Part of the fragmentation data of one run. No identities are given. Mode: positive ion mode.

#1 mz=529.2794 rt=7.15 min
peak 111.115 / 2
peak 117.094 / 3
peak 125.060 / 5
peak 133.083 / 3
peak 201.127 / 2
peak 201.159 / 2
peak 239.149 / 8
peak 239.173 / 3
peak 245.185 / 2
peak 257.180 / 3
peak 259.166 / 3
peak 263.049 / 2
peak 279.063 / 2
peak 283.188 / 2
peak 311.300 / 2
peak 314.183 / 3
peak 314.219 / 5
peak 319.224 / 6
peak 356.220 / 3
peak 371.248 / 2
peak 406.303 / 2
peak 425.345 / 2
peak 449.389 / 6
peak 512.386 / 2
peak 526.367 / 2
peak 527.109 / 2
peak 527.341 / 2
peak 529.276 / 100

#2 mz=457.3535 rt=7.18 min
peak 101.061 / 6
peak 103.048 / 3
peak 135.122 / 4
peak 151.094 / 8
peak 219.179 / 5
peak 229.153 / 3
peak 239.235 / 3
peak 293.058 / 4
peak 319.106 / 3
peak 368.295 / 4
peak 375.345 / 3
peak 379.367 / 4
peak 395.313 / 4
peak 405.311 / 2
peak 413.352 / 3
peak 415.313 / 5
peak 423.208 / 4
peak 454.431 / 2
peak 455.168 / 3
peak 455.235 / 4
peak 455.318 / 2
peak 457.350 / 100

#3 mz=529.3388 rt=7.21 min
peak 113.058 / 6
peak 120.092 / 6
peak 133.088 / 10
peak 175.104 / 9
peak 184.963 / 11
peak 189.156 / 6
peak 221.146 / 6
peak 233.171 / 6
peak 236.248 / 7
peak 239.154 / 18
peak 265.141 / 7
peak 313.206 / 6
peak 319.112 / 8
peak 319.208 / 8
peak 321.203 / 6
peak 343.321 / 10
peak 344.310 / 7
peak 357.252 / 6
peak 361.268 / 6
peak 390.310 / 6
peak 405.299 / 6
peak 413.262 / 5
peak 449.384 / 100
peak 450.383 / 14
peak 451.393 / 14
peak 472.321 / 7
peak 492.345 / 6
peak 527.356 / 7

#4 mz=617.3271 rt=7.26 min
peak 89.060 / 2
peak 133.083 / 1
peak 139.149 / 1
peak 167.104 / 1
peak 183.099 / 1
peak 225.109 / 1
peak 239.093 / 1
peak 247.094 / 1
peak 247.927 / 1
peak 283.122 / 1
peak 309.200 / 1
peak 311.286 / 2
peak 312.298 / 2
peak 330.198 / 1
peak 377.211 / 2
peak 449.313 / 1
peak 497.383 / 8
peak 498.383 / 3
peak 502.376 / 1
peak 537.391 / 2
peak 537.444 / 2
peak 538.428 / 1
peak 597.470 / 1
peak 599.446 / 1
peak 615.343 / 2
peak 615.387 / 1
peak 615.440 / 1
peak 617.330 / 100

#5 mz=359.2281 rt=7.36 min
peak 165.060 / 11
peak 194.126 / 7
peak 211.099 / 7
peak 219.102 / 20
peak 243.099 / 7
peak 262.155 / 7
peak 285.118 / 5
peak 285.150 / 12
peak 291.167 / 6
peak 341.213 / 100
peak 342.207 / 18
peak 344.669 / 4
peak 357.327 / 6
peak 359.224 / 5

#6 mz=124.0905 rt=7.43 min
peak 123.972 / 4
peak 124.041 / 17
peak 124.088 / 100

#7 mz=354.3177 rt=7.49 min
peak 75.024 / 8
peak 90.054 / 10
peak 95.015 / 9
peak 99.058 / 8
peak 113.076 / 20
peak 127.104 / 11
peak 131.086 / 14
peak 147.084 / 10
peak 189.164 / 5
peak 193.198 / 6
peak 245.223 / 6
peak 295.276 / 4
peak 296.296 / 10
peak 297.282 / 7
peak 310.282 / 6
peak 313.296 / 22
peak 314.294 / 10
peak 331.215 / 8
peak 331.303 / 100
peak 332.212 / 3
peak 332.309 / 13
peak 332.387 / 3
peak 349.324 / 14
peak 351.309 / 9

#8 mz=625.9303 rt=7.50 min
peak 89.060 / 27
peak 117.091 / 23
peak 133.087 / 61
peak 166.089 / 22
peak 177.113 / 86
peak 178.114 / 21
peak 199.096 / 12
peak 221.135 / 22
peak 265.168 / 20
peak 283.182 / 25
peak 311.294 / 17
peak 313.307 / 23
peak 320.178 / 15
peak 333.188 / 28
peak 377.215 / 44
peak 378.215 / 15
peak 421.250 / 16
peak 463.253 / 16
peak 527.397 / 12
peak 613.340 / 11
peak 614.931 / 21
peak 615.445 / 15
peak 617.414 / 41
peak 617.919 / 15
peak 623.031 / 37
peak 623.454 / 37
peak 623.956 / 25
peak 625.930 / 100

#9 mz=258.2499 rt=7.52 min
peak 95.084 / 10
peak 97.101 / 15
peak 103.074 / 15
peak 111.113 / 10
peak 117.091 / 8
peak 121.101 / 10
peak 149.092 / 11
peak 149.120 / 8
peak 153.122 / 6
peak 163.145 / 9
peak 173.153 / 27
peak 195.173 / 9
peak 201.186 / 19
peak 209.188 / 8
peak 219.209 / 10
peak 258.250 / 100

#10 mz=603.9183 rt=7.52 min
peak 89.058 / 13
peak 97.102 / 11
peak 133.084 / 49
peak 166.090 / 17
peak 177.113 / 71
peak 199.122 / 9
peak 221.142 / 35
peak 225.252 / 16
peak 254.138 / 20
peak 265.164 / 13
peak 283.180 / 10
peak 309.198 / 8
peak 309.278 / 8
peak 311.294 / 8
peak 313.315 / 13
peak 331.174 / 10
peak 333.190 / 13
peak 377.216 / 26
peak 443.301 / 8
peak 455.334 / 10
peak 463.248 / 9
peak 592.938 / 13
peak 595.401 / 18
peak 595.914 / 18
peak 601.432 / 14
peak 601.941 / 10
peak 603.919 / 100

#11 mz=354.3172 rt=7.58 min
peak 89.042 / 13
peak 99.058 / 10
peak 117.072 / 12
peak 118.077 / 9
peak 129.074 / 11
peak 135.083 / 22
peak 147.086 / 16
peak 153.107 / 11
peak 163.113 / 14
peak 209.116 / 4
peak 230.135 / 9
peak 247.009 / 11
peak 253.290 / 12
peak 313.008 / 9
peak 313.300 / 6
peak 314.302 / 20
peak 319.294 / 12
peak 331.300 / 100
peak 332.301 / 12
peak 333.303 / 7
peak 335.323 / 11
peak 336.973 / 7
peak 349.310 / 21
peak 354.317 / 48

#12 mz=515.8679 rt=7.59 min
peak 87.033 / 14
peak 89.054 / 39
peak 133.087 / 100
peak 141.159 / 24
peak 177.113 / 70
peak 178.116 / 21
peak 188.101 / 18
peak 197.103 / 13
peak 210.123 / 13
peak 225.256 / 18
peak 232.128 / 28
peak 243.123 / 19
peak 254.150 / 25
peak 269.281 / 21
peak 276.156 / 13
peak 333.188 / 43
peak 353.332 / 15
peak 357.335 / 16
peak 395.233 / 30
peak 397.333 / 15
peak 427.288 / 15
peak 441.357 / 15
peak 482.358 / 12
peak 507.348 / 57
peak 507.852 / 33
peak 513.367 / 19
peak 513.897 / 14
peak 515.867 / 45

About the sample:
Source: Homo sapiens
Acquired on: maXis
Preparation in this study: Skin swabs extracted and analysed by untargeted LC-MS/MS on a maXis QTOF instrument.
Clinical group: healthy
Material: skin swab
Dataset: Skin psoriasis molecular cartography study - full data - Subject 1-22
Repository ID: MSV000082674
